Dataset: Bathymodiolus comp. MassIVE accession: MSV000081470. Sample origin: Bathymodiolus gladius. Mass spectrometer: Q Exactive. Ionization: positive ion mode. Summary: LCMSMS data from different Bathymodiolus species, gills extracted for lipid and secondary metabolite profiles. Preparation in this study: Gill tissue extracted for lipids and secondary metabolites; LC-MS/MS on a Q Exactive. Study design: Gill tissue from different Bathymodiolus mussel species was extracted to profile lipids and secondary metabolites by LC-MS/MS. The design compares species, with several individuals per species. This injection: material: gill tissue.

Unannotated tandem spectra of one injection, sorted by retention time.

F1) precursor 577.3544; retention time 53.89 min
63.9041 (15), 80.9484 (21), 90.9771 (31), 91.0572 (27), 258.0699 (17), 272.8724 (26), 302.8650 (17), 362.7781 (18), 497.2734 (65), 505.3332 (35), 564.6312 (17), 567.4388 (17), 577.3523 (999)

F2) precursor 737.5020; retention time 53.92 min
59.0500 (38), 90.9772 (90), 191.2342 (20), 463.3348 (22), 466.2108 (23), 599.8360 (25), 616.0881 (27), 737.5034 (999)

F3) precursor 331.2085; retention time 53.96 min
98.9846 (166), 258.8770 (202), 268.2633 (122), 269.2667 (808), 270.2699 (121), 284.8560 (70), 302.8668 (254), 331.2088 (999)

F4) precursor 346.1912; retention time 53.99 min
90.9771 (44), 95.0861 (47), 212.8717 (53), 255.1559 (87), 266.2484 (92), 270.8773 (59), 273.1675 (61), 274.8713 (59), 284.2581 (999), 285.2613 (267), 287.1460 (71), 338.7997 (61), 343.1631 (46), 346.1922 (327)

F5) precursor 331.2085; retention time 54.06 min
98.9846 (166), 240.8663 (32), 258.8771 (224), 268.2634 (120), 269.2667 (800), 270.2699 (110), 284.8561 (60), 302.8669 (270), 331.2089 (999)

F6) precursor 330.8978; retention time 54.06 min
98.9846 (182), 258.8771 (157), 268.2634 (140), 269.2667 (999), 270.2699 (95), 284.8562 (57), 302.8669 (187)

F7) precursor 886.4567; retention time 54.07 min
86.0970 (553), 90.9771 (110), 125.0001 (89), 181.0261 (195), 248.0013 (179), 291.9922 (236), 310.0025 (51), 500.3142 (999), 501.3144 (98), 503.1523 (199), 562.2263 (122)

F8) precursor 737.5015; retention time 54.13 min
59.0499 (29), 67.0121 (180), 90.9772 (38), 102.0033 (24), 104.1078 (25), 116.1252 (20), 184.0733 (49), 636.1949 (24), 707.6685 (26), 737.5031 (999)

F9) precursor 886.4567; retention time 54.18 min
86.0970 (552), 90.9773 (89), 125.0000 (94), 181.0257 (215), 248.0023 (202), 291.9914 (209), 310.0041 (94), 341.1459 (44), 500.3139 (999), 501.3173 (125), 503.1550 (201), 562.2286 (135)

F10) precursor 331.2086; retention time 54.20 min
98.9846 (151), 240.8664 (35), 258.8773 (215), 268.2634 (121), 269.2668 (830), 270.2699 (119), 284.8561 (61), 302.8671 (262), 331.2091 (999)

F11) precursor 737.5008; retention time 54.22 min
59.0499 (41), 59.0705 (16), 73.9215 (19), 80.9485 (26), 90.9771 (122), 104.1073 (19), 134.9078 (17), 184.0736 (110), 212.9922 (17), 228.1037 (16), 737.5023 (999)

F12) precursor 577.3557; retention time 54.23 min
90.9767 (20), 145.1333 (16), 221.8111 (16), 272.8717 (31), 298.8726 (17), 302.8655 (16), 497.2763 (80), 501.0985 (16), 501.1813 (15), 505.3314 (20), 509.2419 (17), 542.1630 (17), 545.8176 (18), 577.3521 (999)

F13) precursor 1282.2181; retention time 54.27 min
519.8518 (428), 521.8489 (487), 522.8500 (152), 523.8483 (255), 574.6718 (142), 613.7724 (481), 614.7747 (347), 615.7711 (976), 639.7518 (398), 640.7527 (333), 641.7498 (999), 657.7628 (167), 658.7621 (186), 659.7612 (471)

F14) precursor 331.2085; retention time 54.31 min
98.9846 (156), 240.8663 (42), 258.8770 (214), 268.2635 (117), 269.2666 (826), 270.2699 (117), 284.8561 (61), 302.8669 (231), 331.2087 (999)

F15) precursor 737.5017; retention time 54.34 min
86.0969 (29), 90.9771 (83), 148.8265 (17), 184.0736 (139), 737.5033 (999)

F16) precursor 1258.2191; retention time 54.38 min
517.8518 (99), 519.8523 (369), 521.8488 (383), 523.8465 (218), 574.6694 (112), 613.7730 (336), 614.7740 (271), 615.7710 (852), 639.7513 (296), 640.7542 (262), 641.7500 (999), 657.7652 (165), 658.7610 (121), 659.7607 (456)

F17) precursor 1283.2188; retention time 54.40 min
519.8508 (217), 521.8483 (577), 522.8520 (180), 523.8475 (475), 576.6693 (181), 615.7693 (592), 616.7720 (517), 617.7686 (999), 641.7492 (586), 642.7501 (410), 643.7473 (923), 659.7581 (266), 660.7640 (285), 661.7583 (492)

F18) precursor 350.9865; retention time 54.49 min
57.0707 (46), 59.0498 (49), 101.0601 (663), 139.0153 (323), 196.9740 (45), 272.9823 (207), 274.8721 (50), 274.9791 (380), 290.2452 (999), 317.1449 (178), 350.9872 (443)

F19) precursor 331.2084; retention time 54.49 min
98.9845 (154), 240.8662 (41), 258.8770 (225), 268.2634 (123), 269.2666 (790), 270.2697 (117), 284.8561 (67), 302.8668 (268), 331.2087 (999)

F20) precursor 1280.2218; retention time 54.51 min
517.8531 (246), 519.8516 (495), 520.8510 (106), 521.8494 (316), 572.6744 (155), 611.7751 (379), 612.7769 (190), 613.7734 (915), 637.7542 (317), 638.7569 (229), 639.7519 (999), 640.7507 (109), 655.7632 (137), 657.7624 (471)

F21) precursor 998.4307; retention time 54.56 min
86.0970 (313), 146.9817 (640), 311.2579 (155), 463.2225 (44), 476.3130 (57), 500.3155 (85), 501.3158 (50), 571.4750 (120), 577.7942 (65), 578.2933 (64), 593.4541 (999), 594.4573 (184), 717.4410 (93)

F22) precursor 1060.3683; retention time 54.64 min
86.0969 (340), 104.1071 (49), 146.9818 (603), 184.0734 (72), 311.2576 (127), 476.3126 (64), 500.3152 (86), 571.4724 (128), 593.4536 (999), 594.4572 (389), 595.4594 (78), 717.4451 (135), 718.4421 (57)

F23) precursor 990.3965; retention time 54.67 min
86.0973 (607), 104.1079 (100), 146.9823 (674), 291.9922 (127), 311.2591 (120), 378.8573 (93), 419.9204 (340), 476.3154 (266), 500.3149 (630), 501.3200 (166), 571.4736 (149), 593.4560 (999), 594.4591 (415), 717.4488 (127)

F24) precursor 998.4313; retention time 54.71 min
86.0970 (253), 146.9817 (596), 311.2585 (112), 463.2228 (48), 500.3119 (58), 571.4725 (108), 593.4538 (999), 594.4570 (157), 717.4462 (91)

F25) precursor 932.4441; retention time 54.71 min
86.0969 (401), 95.0859 (41), 146.9817 (890), 311.2578 (142), 312.2613 (46), 463.2232 (56), 476.3140 (44), 500.3130 (60), 571.4720 (135), 572.4736 (53), 593.4541 (999), 594.4575 (413), 595.4620 (106), 717.4482 (77)

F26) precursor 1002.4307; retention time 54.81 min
86.0969 (392), 146.9818 (863), 311.2578 (131), 417.9238 (46), 463.2203 (62), 476.3154 (71), 500.3140 (124), 571.4700 (115), 572.4785 (68), 593.4539 (999), 594.4576 (419), 595.4620 (125), 717.4498 (82), 718.4457 (46)

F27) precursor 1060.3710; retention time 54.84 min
86.0970 (377), 104.1073 (49), 146.9818 (657), 184.0734 (89), 311.2574 (108), 476.3141 (55), 500.3144 (86), 571.4708 (140), 572.4746 (49), 593.4542 (999), 594.4578 (361), 595.4615 (64), 717.4471 (136), 718.4485 (55)

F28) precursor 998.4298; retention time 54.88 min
86.0969 (295), 146.9818 (579), 311.2576 (108), 463.2228 (42), 476.3145 (60), 500.3130 (52), 571.4725 (108), 593.4539 (999), 594.4570 (194), 717.4449 (79)

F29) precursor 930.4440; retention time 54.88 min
86.0969 (344), 146.9816 (646), 311.2583 (105), 463.2246 (56), 476.3126 (40), 500.3131 (73), 571.4720 (149), 593.4537 (999), 594.4570 (193), 717.4462 (76)

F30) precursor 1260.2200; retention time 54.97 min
519.8515 (136), 521.8492 (508), 522.8506 (153), 523.8478 (381), 525.8456 (154), 615.7705 (520), 616.7725 (409), 617.7689 (957), 641.7498 (479), 642.7511 (417), 643.7484 (999), 659.7601 (189), 660.7620 (200), 661.7584 (434)

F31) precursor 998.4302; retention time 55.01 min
86.0969 (294), 146.9817 (635), 311.2577 (125), 463.2235 (42), 476.3132 (132), 500.3123 (54), 571.4726 (140), 593.4538 (999), 594.4563 (178), 717.4479 (92)

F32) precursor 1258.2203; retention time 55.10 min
519.8511 (368), 521.8492 (413), 522.8499 (127), 523.8473 (235), 574.6710 (153), 613.7720 (378), 614.7737 (333), 615.7708 (999), 639.7515 (345), 640.7527 (312), 641.7493 (980), 657.7616 (194), 658.7633 (147), 659.7603 (454)

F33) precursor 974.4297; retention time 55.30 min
86.0969 (323), 146.9817 (999), 237.2210 (43), 439.2217 (55), 476.3140 (97), 545.2693 (46), 547.4720 (320), 548.4747 (62), 569.4539 (614), 570.4570 (92), 630.7820 (47), 631.2789 (50), 693.4464 (108), 752.5191 (44)

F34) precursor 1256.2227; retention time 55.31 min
517.8539 (240), 519.8517 (400), 521.8491 (315), 572.6744 (159), 611.7736 (276), 612.7758 (192), 613.7729 (930), 614.7772 (106), 637.7554 (247), 638.7546 (202), 639.7518 (999), 640.7529 (117), 655.7662 (129), 657.7625 (497)

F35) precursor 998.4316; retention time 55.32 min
86.0970 (449), 146.9817 (656), 184.0737 (54), 311.2574 (122), 318.3162 (63), 417.2407 (50), 463.2240 (54), 476.3135 (374), 477.3174 (123), 569.4530 (56), 571.4717 (127), 593.4539 (999), 594.4562 (150), 717.4416 (74)

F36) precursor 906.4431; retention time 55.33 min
81.0704 (42), 86.0970 (332), 104.1076 (42), 146.9817 (999), 237.2215 (45), 439.2217 (43), 476.3129 (101), 547.4725 (296), 548.4762 (58), 569.4538 (570), 570.4578 (98), 593.4543 (54), 693.4456 (105), 752.5155 (46)

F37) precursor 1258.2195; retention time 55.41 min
519.8511 (399), 521.8494 (378), 522.8494 (134), 523.8481 (247), 574.6710 (167), 613.7718 (419), 614.7737 (359), 615.7707 (987), 639.7510 (363), 640.7525 (370), 641.7495 (999), 657.7621 (173), 658.7643 (175), 659.7600 (496)

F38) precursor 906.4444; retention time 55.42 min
86.0969 (371), 146.9817 (999), 237.2220 (44), 439.2218 (47), 476.3139 (107), 547.4719 (281), 548.4755 (60), 569.4540 (585), 570.4571 (111), 593.4561 (44), 693.4459 (102), 752.5227 (41)

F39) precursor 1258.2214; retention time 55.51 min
519.8511 (413), 520.8524 (125), 521.8492 (414), 523.8478 (245), 574.6708 (163), 613.7723 (378), 614.7744 (386), 615.7709 (965), 639.7523 (419), 640.7532 (323), 641.7498 (999), 657.7626 (172), 658.7639 (170), 659.7615 (477)

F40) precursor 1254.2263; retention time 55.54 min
442.7679 (89), 515.8574 (112), 517.8539 (305), 518.8551 (96), 519.8519 (409), 570.6743 (136), 609.7742 (219), 610.7796 (123), 611.7754 (999), 635.7572 (179), 636.7589 (120), 637.7544 (946), 638.7543 (104), 655.7651 (453)

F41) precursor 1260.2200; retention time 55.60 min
146.9817 (209), 521.8491 (505), 522.8481 (142), 523.8468 (424), 525.8460 (178), 615.7707 (488), 616.7718 (447), 617.7687 (999), 641.7499 (519), 642.7494 (399), 643.7476 (955), 659.7610 (224), 660.7614 (200), 661.7580 (457)

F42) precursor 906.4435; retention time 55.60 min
86.0970 (351), 146.9817 (999), 237.2217 (47), 439.2210 (48), 476.3133 (101), 547.4722 (320), 548.4787 (65), 569.4538 (553), 570.4580 (97), 593.4541 (41), 693.4466 (96)

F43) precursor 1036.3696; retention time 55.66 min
86.0969 (359), 146.9817 (999), 439.2218 (65), 476.3142 (121), 547.4717 (281), 548.4755 (116), 569.4538 (672), 570.4583 (249), 571.4637 (43), 593.4545 (43), 693.4438 (202), 694.4496 (58), 752.5162 (120), 753.5144 (43)

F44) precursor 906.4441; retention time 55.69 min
86.0969 (355), 104.1075 (46), 146.9817 (999), 237.2217 (42), 439.2226 (61), 476.3135 (109), 547.4720 (301), 548.4743 (58), 569.4540 (537), 570.4583 (113), 648.7247 (44), 693.4444 (99), 752.5193 (50)

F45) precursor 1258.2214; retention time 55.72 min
519.8518 (401), 521.8494 (455), 522.8500 (135), 523.8481 (255), 574.6721 (161), 613.7722 (450), 614.7743 (330), 615.7711 (980), 639.7512 (366), 640.7535 (319), 641.7496 (999), 657.7637 (154), 658.7658 (162), 659.7606 (532)

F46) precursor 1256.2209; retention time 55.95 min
517.8531 (205), 519.8514 (410), 521.8489 (324), 572.6725 (151), 611.7731 (312), 612.7763 (212), 613.7725 (999), 637.7538 (292), 638.7537 (214), 639.7512 (970), 640.7544 (116), 655.7639 (110), 656.7657 (102), 657.7620 (470)

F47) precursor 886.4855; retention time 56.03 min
66.9588 (60), 86.0970 (139), 90.9772 (47), 146.9818 (133), 290.2461 (49), 476.3133 (110), 500.3127 (63), 558.4857 (999), 559.4888 (354), 560.4933 (70), 569.4546 (60)

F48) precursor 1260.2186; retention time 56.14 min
519.8526 (151), 521.8499 (489), 522.8502 (178), 523.8485 (367), 525.8470 (170), 615.7715 (497), 616.7731 (423), 617.7697 (944), 641.7510 (433), 642.7496 (376), 643.7487 (999), 659.7588 (236), 660.7632 (163), 661.7577 (444)

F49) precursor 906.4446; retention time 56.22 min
86.0969 (417), 146.9817 (999), 439.2248 (55), 476.3125 (98), 547.4725 (309), 548.4752 (96), 569.4545 (673), 570.4544 (132), 648.2291 (76), 648.7264 (112), 649.2233 (88), 649.7244 (88), 693.4449 (112)

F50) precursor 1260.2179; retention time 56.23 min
519.8530 (175), 521.8492 (456), 522.8543 (152), 523.8478 (410), 576.6691 (132), 615.7718 (463), 616.7731 (410), 617.7692 (999), 641.7503 (446), 642.7515 (396), 643.7488 (928), 659.7614 (220), 660.7610 (219), 661.7599 (463)

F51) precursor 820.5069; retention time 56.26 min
86.0971 (489), 90.9772 (43), 146.9819 (999), 184.0739 (44), 476.3128 (232), 547.4716 (297), 569.4548 (708), 570.4577 (56), 693.4426 (128)

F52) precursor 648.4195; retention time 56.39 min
56.0502 (143), 59.0499 (117), 81.0705 (56), 184.0734 (999), 231.2111 (147), 248.2364 (230), 262.2529 (413), 263.2565 (113), 314.1642 (120), 315.1642 (140), 316.1627 (485), 553.3965 (125), 554.3945 (319), 572.4033 (59)

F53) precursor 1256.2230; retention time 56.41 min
517.8535 (227), 519.8514 (399), 520.8529 (106), 521.8492 (320), 572.6727 (160), 611.7737 (301), 612.7759 (228), 613.7728 (999), 637.7537 (271), 638.7556 (218), 639.7515 (964), 640.7518 (117), 655.7645 (124), 657.7623 (473)

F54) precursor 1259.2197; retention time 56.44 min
519.8511 (180), 521.8491 (484), 523.8483 (465), 525.8430 (158), 576.6693 (172), 615.7704 (495), 616.7735 (430), 617.7688 (999), 641.7502 (484), 642.7508 (369), 643.7481 (927), 659.7603 (214), 660.7639 (245), 661.7589 (452)

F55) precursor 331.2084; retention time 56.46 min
98.9846 (183), 240.8661 (33), 258.8770 (190), 268.2633 (120), 269.2667 (811), 270.2697 (130), 284.8557 (70), 302.8668 (244), 331.2088 (999)

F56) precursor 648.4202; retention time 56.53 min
56.0501 (43), 59.0498 (109), 86.0967 (65), 95.0860 (49), 104.1073 (45), 184.0733 (999), 231.2112 (66), 248.2371 (174), 262.2531 (311), 315.1661 (48), 316.1617 (321), 346.1725 (56), 476.3166 (49), 554.3941 (193)

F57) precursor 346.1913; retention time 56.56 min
69.0705 (52), 95.0857 (48), 212.8712 (66), 255.1561 (75), 266.2473 (106), 270.8767 (53), 273.1678 (62), 274.8709 (66), 284.2582 (999), 285.2616 (290), 287.1459 (63), 338.8005 (56), 343.1605 (46), 346.1921 (383)

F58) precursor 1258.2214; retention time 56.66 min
519.8516 (357), 521.8503 (358), 522.8474 (109), 523.8475 (236), 574.6712 (161), 613.7719 (343), 614.7739 (309), 615.7712 (858), 639.7523 (347), 640.7527 (346), 641.7498 (999), 657.7646 (139), 658.7632 (158), 659.7610 (437)

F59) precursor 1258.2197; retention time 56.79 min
519.8510 (339), 521.8494 (381), 522.8495 (129), 523.8470 (273), 574.6718 (161), 613.7717 (398), 614.7733 (341), 615.7706 (999), 639.7513 (373), 640.7517 (313), 641.7497 (902), 657.7617 (166), 658.7661 (125), 659.7606 (465)

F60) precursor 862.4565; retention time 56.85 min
86.0969 (654), 90.9770 (42), 93.0702 (40), 124.9998 (90), 181.0257 (179), 248.0030 (245), 291.9917 (299), 310.0036 (92), 476.3132 (536), 500.3135 (999), 501.3154 (93), 503.1530 (181), 562.2266 (128)
